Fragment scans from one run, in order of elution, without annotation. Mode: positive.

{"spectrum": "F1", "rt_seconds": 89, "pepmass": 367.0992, "peakList": [[85.027, 31], [135.044, 21], [151.112, 18], [159.041, 149], [165.051, 21], [177.052, 81], [187.036, 617], [188.041, 22], [192.039, 22], [192.064, 26], [203.054, 109], [204.123, 22], [209.045, 18], [271.061, 17], [276.094, 27], [365.124, 20], [365.161, 27], [367.100, 999]]}

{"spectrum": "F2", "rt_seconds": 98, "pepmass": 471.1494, "peakList": [[83.048, 11], [85.028, 49], [111.044, 11], [129.053, 50], [147.063, 35], [163.038, 999], [164.042, 103], [231.065, 11], [273.073, 17], [325.090, 540], [326.095, 71], [327.097, 13], [471.155, 12]]}

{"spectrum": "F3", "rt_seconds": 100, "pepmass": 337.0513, "peakList": [[105.032, 75], [130.053, 49], [147.042, 78], [147.117, 52], [151.104, 58], [153.072, 52], [158.999, 53], [185.116, 55], [196.072, 52], [207.061, 78], [255.148, 50], [275.136, 52], [309.100, 64], [314.076, 50], [318.165, 74], [321.154, 55], [335.140, 55], [337.050, 999]]}

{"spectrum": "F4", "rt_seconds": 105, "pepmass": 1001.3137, "peakList": [[193.048, 999], [194.053, 88], [207.067, 107], [208.069, 40], [223.063, 44], [355.103, 284], [356.104, 44], [383.112, 33], [501.156, 361], [502.158, 88], [520.145, 64], [523.145, 58], [524.151, 47], [553.154, 113], [588.186, 37], [594.189, 44], [595.195, 60], [770.221, 87]]}

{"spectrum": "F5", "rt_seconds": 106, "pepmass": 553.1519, "peakList": [[177.055, 26], [207.064, 64], [208.068, 18], [223.061, 83], [223.093, 40], [224.061, 99], [225.060, 46], [245.041, 179], [246.042, 32], [263.053, 37], [331.098, 155], [332.107, 31], [534.241, 24], [550.150, 37], [550.301, 19], [550.643, 35], [551.247, 18], [553.151, 999]]}

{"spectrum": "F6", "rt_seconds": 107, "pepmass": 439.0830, "peakList": [[175.036, 195], [177.047, 153], [192.065, 500], [204.063, 348], [205.066, 76], [207.064, 365], [226.086, 154], [227.088, 68], [228.064, 106], [229.045, 141], [233.025, 180], [258.112, 966], [259.115, 115], [274.070, 97], [276.122, 999], [277.124, 160], [437.141, 58], [439.081, 422]]}

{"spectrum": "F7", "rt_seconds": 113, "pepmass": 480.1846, "peakList": [[121.063, 209], [122.061, 32], [138.092, 220], [149.096, 33], [153.052, 30], [181.048, 999], [182.054, 75], [184.061, 27], [199.058, 41], [316.121, 26], [318.140, 28], [325.088, 50], [343.103, 73], [344.098, 25], [462.167, 30], [477.193, 93], [478.195, 37], [480.186, 452]]}

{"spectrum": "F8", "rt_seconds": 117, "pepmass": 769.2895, "peakList": [[167.068, 16], [189.051, 91], [190.058, 15], [207.063, 39], [259.061, 14], [352.113, 28], [429.151, 39], [444.170, 22], [445.183, 101], [446.209, 16], [447.180, 22], [454.170, 17], [606.242, 34], [607.233, 202], [608.237, 99], [609.245, 32], [767.268, 15], [769.289, 999]]}

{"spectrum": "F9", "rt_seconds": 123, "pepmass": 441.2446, "peakList": [[97.061, 66], [175.032, 135], [192.062, 127], [203.050, 78], [204.063, 239], [205.065, 108], [231.044, 68], [258.113, 137], [259.054, 103], [259.118, 137], [421.112, 79], [427.095, 57], [438.161, 61], [439.078, 100], [439.123, 102], [439.175, 274], [439.222, 158], [441.241, 999]]}

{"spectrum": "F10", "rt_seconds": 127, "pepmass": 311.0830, "peakList": [[112.991, 52], [151.036, 84], [185.031, 54], [193.049, 999], [194.054, 135], [201.004, 90], [203.023, 86], [219.015, 125], [237.027, 166], [238.035, 73], [273.024, 61], [275.039, 60], [279.061, 83], [282.069, 96], [288.066, 682], [289.069, 55], [291.034, 148], [291.073, 98]]}

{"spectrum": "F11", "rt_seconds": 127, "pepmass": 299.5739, "peakList": [[112.994, 195], [124.988, 109], [175.108, 150], [183.064, 150], [188.032, 109], [193.047, 999], [200.039, 156], [203.024, 131], [237.025, 243], [240.058, 128], [254.141, 109], [255.041, 131], [266.084, 115], [267.014, 156], [270.078, 112], [284.690, 115], [288.067, 316], [288.105, 338]]}

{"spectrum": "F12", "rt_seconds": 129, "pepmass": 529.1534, "peakList": [[85.029, 130], [127.038, 55], [135.043, 56], [188.066, 102], [207.063, 77], [222.114, 52], [223.060, 657], [238.032, 51], [245.079, 175], [272.001, 57], [347.097, 253], [385.115, 128], [386.117, 58], [437.098, 58], [441.136, 247], [442.147, 104], [527.174, 853], [529.156, 999]]}

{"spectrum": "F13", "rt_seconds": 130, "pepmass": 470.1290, "peakList": [[121.025, 38], [127.039, 41], [147.044, 36], [191.080, 163], [207.057, 269], [209.057, 36], [222.075, 999], [223.077, 175], [225.080, 40], [245.077, 36], [263.090, 104], [307.125, 195], [308.131, 49], [325.139, 100], [369.115, 38], [385.150, 98], [452.172, 38], [470.127, 55]]}

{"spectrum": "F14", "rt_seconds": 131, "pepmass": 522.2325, "peakList": [[121.027, 420], [121.064, 353], [122.031, 32], [122.061, 48], [138.091, 151], [193.048, 61], [194.052, 54], [205.085, 34], [207.136, 49], [209.154, 57], [223.094, 996], [224.099, 157], [225.145, 52], [237.183, 31], [367.137, 107], [385.153, 95], [519.251, 34], [522.233, 999]]}

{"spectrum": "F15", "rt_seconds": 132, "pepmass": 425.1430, "peakList": [[133.063, 36], [145.046, 48], [159.113, 27], [166.079, 33], [167.071, 32], [175.037, 42], [191.032, 114], [201.088, 34], [215.080, 32], [245.078, 190], [261.071, 40], [261.109, 31], [263.091, 999], [264.093, 203], [394.115, 26], [423.100, 26], [423.138, 49], [423.186, 46]]}

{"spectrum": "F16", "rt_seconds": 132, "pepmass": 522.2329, "peakList": [[121.028, 213], [121.062, 243], [145.028, 155], [147.042, 121], [149.094, 122], [161.132, 122], [177.053, 502], [193.049, 467], [194.052, 310], [207.065, 674], [213.073, 304], [223.095, 452], [225.145, 144], [331.100, 207], [367.143, 131], [369.119, 145], [520.134, 241], [522.233, 999]]}

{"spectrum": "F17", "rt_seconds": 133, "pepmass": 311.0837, "peakList": [[85.029, 163], [127.037, 93], [129.057, 133], [133.025, 85], [193.049, 999], [194.053, 238], [203.026, 95], [207.063, 120], [215.034, 100], [235.059, 88], [237.028, 181], [247.081, 88], [272.071, 108], [279.061, 178], [288.067, 655], [297.074, 135], [299.282, 95], [309.084, 100]]}

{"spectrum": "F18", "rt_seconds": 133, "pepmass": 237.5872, "peakList": [[127.031, 359], [128.033, 27], [147.046, 33], [172.052, 28], [175.037, 152], [176.037, 29], [186.105, 234], [187.038, 107], [187.108, 32], [189.060, 35], [203.069, 999], [204.071, 53], [219.172, 30], [230.062, 48], [230.094, 428], [231.099, 41], [232.091, 36], [236.064, 31]]}

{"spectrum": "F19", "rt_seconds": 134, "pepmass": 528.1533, "peakList": [[85.027, 45], [127.037, 40], [175.040, 119], [187.038, 33], [203.067, 107], [207.054, 150], [217.086, 33], [222.075, 999], [223.077, 96], [229.084, 30], [245.079, 390], [246.084, 43], [247.087, 25], [366.096, 100], [369.117, 33], [525.147, 27], [525.229, 36], [528.158, 390]]}

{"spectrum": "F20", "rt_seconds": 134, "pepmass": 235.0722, "peakList": [[85.027, 129], [127.032, 324], [129.052, 36], [147.039, 36], [171.045, 85], [175.039, 274], [177.003, 43], [179.039, 42], [186.104, 351], [187.038, 83], [187.105, 69], [197.058, 40], [203.069, 999], [219.016, 67], [219.119, 37], [221.051, 34], [230.095, 596], [235.072, 263]]}

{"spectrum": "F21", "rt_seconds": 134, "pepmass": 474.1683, "peakList": [[126.024, 68], [127.031, 188], [171.021, 19], [175.040, 30], [177.054, 49], [185.097, 654], [186.102, 160], [187.037, 20], [187.097, 21], [203.069, 167], [204.071, 18], [223.058, 42], [230.095, 75], [245.079, 36], [430.178, 999], [431.180, 226], [432.182, 47], [474.168, 873]]}

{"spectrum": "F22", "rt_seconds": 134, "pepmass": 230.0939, "peakList": [[107.087, 37], [127.030, 999], [128.037, 48], [144.031, 37], [145.099, 69], [147.043, 40], [159.043, 79], [159.076, 49], [171.032, 44], [175.038, 298], [186.104, 606], [187.038, 87], [187.069, 44], [187.103, 44], [201.050, 37], [213.055, 40], [221.202, 47], [230.093, 963]]}

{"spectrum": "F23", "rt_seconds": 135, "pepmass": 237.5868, "peakList": [[127.031, 316], [128.036, 19], [129.026, 18], [143.024, 17], [147.044, 35], [161.132, 15], [171.019, 13], [175.037, 189], [186.104, 258], [187.038, 119], [187.104, 30], [191.175, 14], [201.166, 20], [203.069, 999], [204.075, 106], [230.093, 487], [231.096, 71], [232.092, 16]]}

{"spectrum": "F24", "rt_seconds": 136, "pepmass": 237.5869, "peakList": [[117.068, 49], [126.022, 41], [127.029, 181], [131.083, 38], [154.038, 48], [159.089, 40], [175.036, 101], [186.103, 223], [187.035, 154], [190.067, 44], [201.162, 38], [203.067, 999], [204.069, 95], [219.100, 86], [219.177, 42], [230.094, 374], [231.093, 58], [236.084, 96]]}

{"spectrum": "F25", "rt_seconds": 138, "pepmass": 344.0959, "peakList": [[86.093, 42], [134.059, 999], [135.061, 152], [149.058, 45], [155.069, 41], [176.045, 52], [181.048, 324], [182.048, 50], [199.055, 55], [207.056, 42], [219.020, 44], [283.051, 36], [283.078, 37], [303.124, 36], [312.121, 37], [325.134, 54], [326.091, 52], [344.097, 120]]}

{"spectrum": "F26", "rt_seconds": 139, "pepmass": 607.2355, "peakList": [[127.038, 7], [175.040, 9], [177.054, 9], [189.051, 47], [190.058, 13], [207.064, 15], [301.106, 9], [424.214, 7], [429.149, 11], [430.162, 7], [444.180, 32], [445.182, 145], [446.185, 34], [447.185, 7], [587.276, 7], [604.231, 8], [605.218, 65], [607.236, 999]]}

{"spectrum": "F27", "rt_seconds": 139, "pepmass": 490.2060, "peakList": [[85.027, 96], [121.029, 77], [129.055, 88], [165.054, 190], [177.053, 333], [183.064, 999], [207.067, 69], [299.120, 160], [317.131, 107], [329.123, 92], [345.118, 388], [443.158, 333], [444.162, 124], [461.169, 244], [462.169, 133], [487.214, 152], [488.217, 79], [490.202, 339]]}

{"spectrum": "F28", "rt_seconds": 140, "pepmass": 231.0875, "peakList": [[129.047, 687], [134.061, 999], [144.003, 687], [159.005, 625], [171.113, 541], [175.041, 770], [184.108, 625], [186.069, 832], [195.072, 625], [200.029, 728], [203.065, 583], [205.116, 666], [211.061, 728], [213.053, 812], [214.119, 687], [222.045, 603], [222.081, 750], [223.097, 645]]}

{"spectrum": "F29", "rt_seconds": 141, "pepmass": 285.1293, "peakList": [[181.073, 54], [183.064, 158], [185.010, 55], [198.054, 40], [200.186, 57], [227.036, 38], [234.059, 39], [240.063, 78], [241.066, 38], [243.053, 112], [244.063, 63], [252.068, 41], [255.075, 52], [257.033, 53], [258.070, 41], [274.086, 51], [278.104, 43], [285.128, 999]]}

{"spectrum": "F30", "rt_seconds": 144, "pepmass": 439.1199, "peakList": [[85.030, 19], [121.061, 17], [151.038, 53], [163.072, 20], [183.087, 16], [203.061, 15], [258.084, 22], [259.070, 20], [260.090, 19], [261.076, 33], [335.064, 26], [353.082, 430], [354.085, 58], [355.081, 17], [437.108, 74], [437.179, 27], [437.218, 73], [439.120, 999]]}

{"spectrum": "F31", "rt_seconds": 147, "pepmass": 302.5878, "peakList": [[85.027, 247], [105.033, 999], [127.035, 200], [158.991, 293], [177.007, 180], [201.004, 468], [219.016, 436], [224.108, 581], [237.031, 665], [242.080, 177], [279.034, 389], [280.062, 398], [283.082, 168], [284.076, 250], [293.074, 392], [295.049, 203], [298.073, 500], [299.078, 195]]}

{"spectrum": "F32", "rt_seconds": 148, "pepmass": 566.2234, "peakList": [[85.027, 16], [105.032, 239], [145.024, 23], [177.053, 171], [178.056, 16], [195.119, 16], [207.052, 32], [213.092, 20], [222.074, 93], [223.078, 24], [224.106, 999], [225.108, 142], [242.116, 690], [243.118, 113], [263.085, 20], [404.170, 34], [564.170, 47], [566.225, 17]]}

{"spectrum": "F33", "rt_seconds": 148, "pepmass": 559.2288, "peakList": [[119.048, 22], [147.045, 41], [148.074, 72], [160.074, 252], [161.078, 47], [167.069, 26], [173.054, 20], [175.039, 162], [177.053, 48], [191.117, 88], [192.121, 20], [194.117, 21], [207.064, 714], [208.067, 79], [351.107, 44], [366.134, 56], [557.244, 24], [559.229, 999]]}

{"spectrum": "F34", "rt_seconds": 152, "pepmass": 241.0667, "peakList": [[95.046, 57], [99.041, 51], [105.023, 51], [130.999, 54], [133.105, 93], [162.053, 82], [171.118, 57], [172.114, 54], [175.038, 57], [199.041, 51], [220.026, 62], [226.989, 64], [228.065, 80], [229.037, 67], [229.116, 93], [232.096, 62], [238.055, 67], [241.068, 999]]}

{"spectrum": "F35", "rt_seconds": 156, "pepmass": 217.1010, "peakList": [[91.052, 36], [93.068, 24], [95.046, 11], [97.029, 11], [106.065, 22], [116.049, 62], [117.055, 22], [121.063, 999], [122.067, 87], [127.035, 10], [134.059, 935], [135.062, 70], [138.090, 14], [152.068, 10], [217.100, 118]]}

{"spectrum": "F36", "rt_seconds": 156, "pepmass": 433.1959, "peakList": [[116.047, 33], [121.064, 57], [122.059, 26], [127.039, 13], [134.059, 999], [135.062, 116], [138.089, 29], [152.069, 39], [274.138, 13], [278.103, 21], [296.111, 236], [297.114, 48], [415.182, 20], [433.196, 642]]}

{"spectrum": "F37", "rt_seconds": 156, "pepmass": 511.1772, "peakList": [[85.028, 31], [121.027, 64], [130.060, 25], [188.069, 146], [210.091, 27], [223.096, 67], [229.081, 30], [242.116, 266], [243.121, 25], [245.079, 61], [260.126, 124], [367.134, 28], [407.130, 81], [425.141, 569], [426.143, 106], [508.181, 315], [509.186, 112], [511.178, 999]]}

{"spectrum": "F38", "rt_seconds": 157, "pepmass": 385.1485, "peakList": [[81.034, 106], [121.028, 441], [147.047, 89], [163.035, 157], [177.051, 116], [187.111, 91], [203.104, 83], [207.069, 126], [223.061, 83], [223.095, 999], [288.078, 89], [301.056, 170], [316.083, 176], [333.078, 139], [365.152, 89], [367.139, 376], [377.143, 83], [385.150, 571]]}

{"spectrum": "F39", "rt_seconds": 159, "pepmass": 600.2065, "peakList": [[121.028, 117], [174.056, 25], [174.090, 25], [175.039, 27], [181.047, 19], [189.077, 211], [190.086, 44], [207.062, 120], [218.117, 67], [223.096, 91], [232.096, 999], [233.099, 126], [234.102, 22], [264.122, 195], [265.125, 21], [394.149, 228], [395.156, 24], [600.207, 599]]}

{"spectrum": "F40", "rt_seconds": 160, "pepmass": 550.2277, "peakList": [[105.032, 185], [175.038, 36], [177.049, 25], [181.047, 32], [203.068, 57], [207.064, 20], [221.190, 32], [224.105, 999], [225.110, 125], [229.079, 20], [242.116, 712], [243.117, 116], [245.079, 29], [247.093, 32], [404.167, 108], [405.172, 38], [547.227, 26], [548.195, 22]]}

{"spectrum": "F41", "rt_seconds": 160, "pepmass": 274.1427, "peakList": [[144.079, 80], [160.024, 32], [172.076, 151], [175.032, 32], [177.010, 33], [186.017, 39], [202.080, 223], [203.087, 60], [207.065, 33], [226.085, 76], [228.100, 53], [241.052, 147], [241.103, 37], [252.061, 33], [252.093, 34], [252.952, 31], [256.134, 274], [274.144, 999]]}

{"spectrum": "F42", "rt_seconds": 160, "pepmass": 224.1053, "peakList": [[105.031, 592], [106.060, 49], [109.105, 95], [114.955, 77], [116.046, 51], [121.025, 51], [121.063, 261], [122.029, 54], [134.059, 999], [135.063, 166], [152.100, 105], [161.099, 59], [165.014, 64], [168.036, 74], [184.966, 82], [192.040, 100], [198.959, 54], [224.107, 563]]}

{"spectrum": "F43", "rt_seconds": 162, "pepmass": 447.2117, "peakList": [[116.048, 37], [121.028, 19], [121.063, 107], [127.041, 16], [134.059, 999], [135.063, 92], [145.047, 15], [147.079, 29], [152.068, 62], [152.105, 234], [207.065, 16], [283.085, 21], [283.120, 18], [296.113, 131], [309.133, 32], [327.114, 15], [445.233, 15], [447.214, 848]]}

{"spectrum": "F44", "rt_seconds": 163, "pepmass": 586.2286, "peakList": [[147.045, 21], [174.090, 31], [175.038, 50], [200.106, 34], [207.064, 196], [208.071, 20], [218.116, 163], [219.118, 23], [221.186, 18], [247.097, 20], [261.075, 59], [336.147, 21], [380.171, 483], [381.173, 76], [423.122, 36], [583.258, 19], [583.275, 17], [586.228, 999]]}

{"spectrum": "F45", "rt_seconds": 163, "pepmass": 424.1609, "peakList": [[145.050, 31], [174.055, 146], [175.060, 29], [177.129, 31], [186.053, 44], [198.090, 36], [202.084, 27], [204.063, 65], [216.104, 83], [226.084, 52], [244.096, 999], [245.098, 141], [260.128, 67], [261.076, 89], [262.106, 206], [263.106, 38], [422.179, 53], [424.157, 150]]}

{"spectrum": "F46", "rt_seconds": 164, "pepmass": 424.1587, "peakList": [[127.040, 42], [133.063, 41], [161.128, 44], [174.057, 68], [177.054, 41], [177.124, 52], [216.103, 77], [226.089, 64], [227.069, 57], [244.095, 999], [245.086, 261], [248.092, 56], [261.080, 62], [262.103, 102], [263.109, 46], [406.144, 52], [422.180, 75], [424.159, 140]]}

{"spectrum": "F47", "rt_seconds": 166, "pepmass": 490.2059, "peakList": [[121.064, 199], [175.035, 252], [175.111, 136], [177.055, 372], [178.056, 155], [178.085, 142], [187.035, 224], [207.065, 206], [224.109, 116], [242.120, 120], [245.079, 375], [328.152, 999], [329.159, 244], [439.101, 119], [447.129, 152], [487.118, 133], [487.209, 420], [488.212, 174]]}

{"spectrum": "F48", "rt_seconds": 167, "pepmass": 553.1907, "peakList": [[145.030, 29], [149.061, 24], [175.036, 96], [177.054, 82], [187.040, 41], [200.105, 25], [207.066, 31], [213.056, 54], [218.114, 37], [229.085, 999], [230.088, 154], [245.079, 112], [246.082, 34], [247.099, 35], [260.126, 42], [380.167, 150], [422.179, 42], [553.191, 105]]}

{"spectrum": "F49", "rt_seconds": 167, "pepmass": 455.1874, "peakList": [[127.040, 16], [149.091, 24], [150.099, 14], [187.073, 28], [189.056, 22], [192.067, 15], [272.093, 15], [292.087, 17], [309.120, 14], [350.124, 15], [351.113, 22], [351.141, 50], [352.142, 28], [369.151, 520], [370.155, 87], [397.194, 14], [411.183, 15], [455.187, 999]]}

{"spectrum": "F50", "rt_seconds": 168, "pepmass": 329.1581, "peakList": [[81.068, 253], [93.073, 87], [111.045, 95], [121.100, 155], [127.037, 179], [145.051, 68], [149.094, 999], [150.099, 100], [167.104, 561], [237.077, 108], [245.081, 73], [288.053, 74], [293.133, 368], [297.093, 66], [311.151, 182], [312.146, 73], [327.156, 145], [329.160, 642]]}

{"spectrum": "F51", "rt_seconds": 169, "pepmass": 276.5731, "peakList": [[119.048, 100], [124.990, 155], [143.000, 127], [147.042, 144], [161.012, 200], [175.038, 500], [179.019, 99], [185.011, 89], [203.021, 305], [207.064, 999], [208.068, 83], [221.032, 234], [222.046, 461], [231.049, 100], [242.060, 106], [256.059, 734], [263.042, 85], [265.066, 325]]}

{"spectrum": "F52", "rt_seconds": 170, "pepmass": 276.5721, "peakList": [[98.974, 82], [119.048, 105], [124.989, 106], [147.043, 245], [161.010, 135], [175.037, 318], [177.006, 83], [179.022, 115], [185.013, 106], [203.022, 343], [207.064, 999], [208.069, 93], [221.033, 152], [222.045, 360], [231.049, 76], [256.059, 403], [263.043, 120], [265.064, 250]]}

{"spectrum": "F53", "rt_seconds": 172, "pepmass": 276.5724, "peakList": [[119.047, 112], [124.988, 127], [161.012, 140], [173.076, 114], [175.037, 722], [179.028, 129], [203.020, 999], [203.071, 274], [203.092, 118], [207.065, 968], [208.069, 118], [213.041, 163], [219.015, 112], [221.032, 332], [222.042, 232], [256.058, 834], [263.040, 236], [265.065, 317]]}

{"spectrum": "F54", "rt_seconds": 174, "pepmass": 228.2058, "peakList": [[83.084, 156], [128.060, 208], [155.082, 150], [159.037, 260], [167.058, 173], [175.037, 838], [181.058, 144], [183.123, 173], [183.147, 999], [184.134, 133], [186.063, 294], [187.039, 445], [187.080, 173], [194.082, 312], [208.105, 167], [213.052, 583], [217.046, 150], [228.204, 416]]}

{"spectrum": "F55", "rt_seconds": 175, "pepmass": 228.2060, "peakList": [[119.018, 151], [131.046, 134], [133.087, 121], [147.114, 112], [157.142, 104], [167.076, 112], [174.084, 99], [175.040, 324], [177.200, 108], [183.147, 999], [184.149, 130], [187.033, 99], [195.022, 156], [199.040, 108], [213.055, 316], [214.060, 138], [222.025, 164], [228.205, 714]]}

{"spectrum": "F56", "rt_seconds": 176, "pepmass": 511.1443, "peakList": [[85.027, 31], [127.038, 49], [145.050, 34], [159.026, 34], [175.037, 101], [203.069, 109], [207.066, 40], [227.069, 85], [229.084, 38], [231.047, 47], [245.080, 999], [246.082, 180], [273.076, 60], [275.040, 27], [287.092, 85], [493.132, 253], [494.138, 64], [505.087, 26]]}

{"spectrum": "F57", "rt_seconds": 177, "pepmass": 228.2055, "peakList": [[100.021, 170], [127.027, 163], [147.045, 268], [155.054, 209], [155.088, 209], [159.002, 222], [159.041, 150], [159.111, 183], [166.959, 183], [169.047, 242], [175.035, 999], [183.083, 209], [183.148, 353], [186.926, 157], [187.040, 320], [199.041, 157], [210.247, 366], [213.117, 170]]}

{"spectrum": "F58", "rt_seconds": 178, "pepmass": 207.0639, "peakList": [[84.959, 53], [119.047, 227], [120.044, 64], [132.018, 57], [134.036, 76], [147.041, 390], [157.037, 101], [158.019, 53], [162.012, 110], [163.074, 60], [175.007, 62], [175.039, 703], [176.041, 110], [176.085, 64], [177.042, 122], [195.038, 85], [202.976, 57], [207.066, 999]]}

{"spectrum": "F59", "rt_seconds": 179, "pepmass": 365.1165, "peakList": [[134.059, 24], [137.057, 31], [151.077, 27], [174.054, 181], [175.055, 59], [186.055, 64], [198.093, 56], [202.050, 77], [202.084, 27], [207.064, 26], [208.077, 32], [216.100, 81], [226.081, 65], [244.096, 999], [245.099, 148], [246.103, 26], [272.094, 23], [365.115, 263]]}

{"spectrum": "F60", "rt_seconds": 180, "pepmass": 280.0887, "peakList": [[79.053, 216], [107.084, 249], [116.982, 198], [134.104, 134], [135.044, 235], [171.026, 129], [202.999, 129], [203.070, 230], [206.048, 138], [219.017, 212], [239.061, 138], [244.758, 134], [254.054, 299], [257.194, 212], [261.098, 147], [270.929, 166], [271.092, 272], [280.089, 999]]}

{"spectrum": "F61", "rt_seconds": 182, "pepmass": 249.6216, "peakList": [[98.978, 40], [105.069, 42], [135.119, 43], [145.032, 44], [158.995, 86], [159.024, 38], [177.006, 61], [187.095, 49], [191.080, 46], [199.022, 40], [202.106, 40], [206.094, 40], [216.053, 40], [220.104, 57], [229.104, 126], [234.023, 42], [238.115, 999], [248.085, 40]]}

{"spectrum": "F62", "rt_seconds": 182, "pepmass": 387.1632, "peakList": [[137.094, 368], [142.079, 128], [159.002, 150], [161.095, 365], [165.088, 999], [189.093, 237], [203.037, 157], [207.063, 362], [207.102, 381], [225.106, 295], [269.087, 157], [285.084, 157], [337.098, 186], [338.091, 135], [369.144, 141], [375.728, 141], [385.154, 227], [387.160, 340]]}

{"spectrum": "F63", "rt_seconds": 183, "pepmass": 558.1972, "peakList": [[119.045, 123], [147.042, 224], [160.072, 133], [175.036, 272], [177.053, 214], [190.085, 546], [192.055, 133], [203.034, 133], [206.123, 154], [207.064, 574], [352.136, 999], [353.143, 176], [369.113, 216], [376.161, 264], [377.157, 123], [394.164, 181], [555.275, 186], [558.197, 919]]}

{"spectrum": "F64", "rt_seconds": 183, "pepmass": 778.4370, "peakList": [[161.128, 41], [175.038, 155], [177.056, 71], [189.053, 54], [207.064, 303], [211.051, 43], [212.139, 53], [213.083, 91], [219.021, 45], [244.105, 39], [405.139, 45], [411.120, 47], [461.173, 41], [550.314, 42], [775.231, 47], [775.312, 71], [776.248, 55], [778.435, 999]]}

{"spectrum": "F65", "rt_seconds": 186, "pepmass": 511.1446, "peakList": [[109.024, 34], [127.041, 40], [145.046, 42], [159.027, 37], [175.039, 140], [203.070, 116], [217.083, 65], [227.070, 109], [229.089, 48], [231.050, 57], [244.093, 46], [245.080, 999], [246.084, 134], [288.093, 32], [468.168, 32], [471.129, 34], [493.132, 136], [494.147, 72]]}

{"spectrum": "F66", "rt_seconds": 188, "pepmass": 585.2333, "peakList": [[147.117, 155], [177.052, 155], [203.178, 152], [207.063, 711], [245.074, 150], [275.086, 231], [295.201, 140], [303.157, 142], [321.164, 136], [363.231, 176], [381.240, 222], [409.232, 300], [427.246, 556], [428.252, 186], [445.255, 502], [505.278, 999], [506.285, 214], [585.225, 169]]}

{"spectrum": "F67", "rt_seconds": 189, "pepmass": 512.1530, "peakList": [[163.035, 74], [164.041, 67], [174.053, 202], [186.056, 54], [187.033, 79], [197.081, 57], [202.048, 76], [216.099, 90], [244.095, 999], [245.093, 233], [263.100, 97], [264.098, 126], [289.057, 135], [426.155, 168], [468.161, 341], [495.153, 57], [510.168, 95], [512.151, 947]]}

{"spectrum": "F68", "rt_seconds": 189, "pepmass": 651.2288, "peakList": [[137.059, 379], [162.054, 146], [175.039, 379], [191.027, 138], [201.070, 259], [205.046, 223], [207.064, 999], [223.095, 161], [243.100, 156], [353.089, 151], [367.110, 190], [385.128, 551], [386.129, 192], [405.133, 384], [471.149, 597], [472.151, 261], [490.138, 156], [649.288, 141]]}

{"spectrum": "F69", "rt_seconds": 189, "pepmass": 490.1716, "peakList": [[105.033, 141], [145.050, 18], [207.064, 40], [224.106, 999], [225.107, 111], [226.115, 25], [242.116, 738], [243.119, 92], [245.082, 56], [247.095, 23], [383.113, 23], [405.087, 19], [439.107, 93], [440.123, 21], [448.114, 26], [470.257, 35], [488.151, 31], [490.170, 18]]}

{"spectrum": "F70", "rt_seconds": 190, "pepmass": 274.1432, "peakList": [[121.064, 79], [147.039, 73], [147.083, 92], [172.077, 225], [189.058, 127], [190.057, 122], [191.027, 187], [202.086, 284], [205.050, 76], [219.134, 95], [222.115, 81], [226.080, 79], [228.076, 73], [247.052, 73], [251.037, 76], [254.097, 81], [256.129, 317], [274.139, 999]]}

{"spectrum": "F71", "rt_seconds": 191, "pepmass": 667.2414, "peakList": [[147.048, 48], [207.063, 64], [274.066, 54], [423.252, 66], [427.251, 47], [509.253, 101], [525.284, 84], [527.263, 276], [528.262, 109], [541.278, 141], [543.290, 63], [545.273, 225], [546.272, 58], [569.273, 999], [570.277, 293], [571.285, 54], [587.282, 764], [588.288, 212]]}

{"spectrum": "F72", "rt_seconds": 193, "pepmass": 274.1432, "peakList": [[172.075, 64], [199.062, 189], [200.071, 373], [201.050, 42], [201.075, 55], [202.085, 259], [213.077, 59], [224.109, 37], [226.088, 183], [227.073, 41], [227.095, 51], [234.959, 66], [241.103, 55], [242.117, 913], [243.119, 126], [244.118, 55], [256.135, 101], [274.143, 999]]}

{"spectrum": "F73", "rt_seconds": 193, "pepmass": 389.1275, "peakList": [[137.094, 81], [165.092, 81], [200.072, 72], [204.054, 117], [207.065, 110], [213.057, 201], [222.064, 314], [231.071, 138], [256.081, 103], [264.072, 73], [265.078, 165], [267.120, 72], [285.080, 436], [294.086, 311], [307.093, 117], [308.108, 77], [328.099, 212], [337.104, 999]]}

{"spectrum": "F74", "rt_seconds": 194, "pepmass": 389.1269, "peakList": [[175.036, 170], [192.055, 163], [204.055, 189], [207.068, 451], [213.059, 247], [219.026, 186], [222.067, 496], [229.041, 150], [231.063, 166], [256.073, 186], [264.072, 205], [276.073, 189], [285.079, 397], [294.078, 365], [307.090, 378], [328.096, 230], [337.104, 999], [369.096, 170]]}

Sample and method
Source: Citrus sinensis
Acquired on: maXis 4G
Preparation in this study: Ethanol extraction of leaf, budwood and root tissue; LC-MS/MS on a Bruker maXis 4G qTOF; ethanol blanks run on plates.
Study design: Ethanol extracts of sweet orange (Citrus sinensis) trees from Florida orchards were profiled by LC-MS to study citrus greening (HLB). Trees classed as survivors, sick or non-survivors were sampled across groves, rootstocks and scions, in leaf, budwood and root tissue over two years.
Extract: ethanol
Material: Leaf
Disease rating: 3
Genotype: rootstock Cleopatra Mandarin
Setting: orchard grove
Strain: Temple scion
Data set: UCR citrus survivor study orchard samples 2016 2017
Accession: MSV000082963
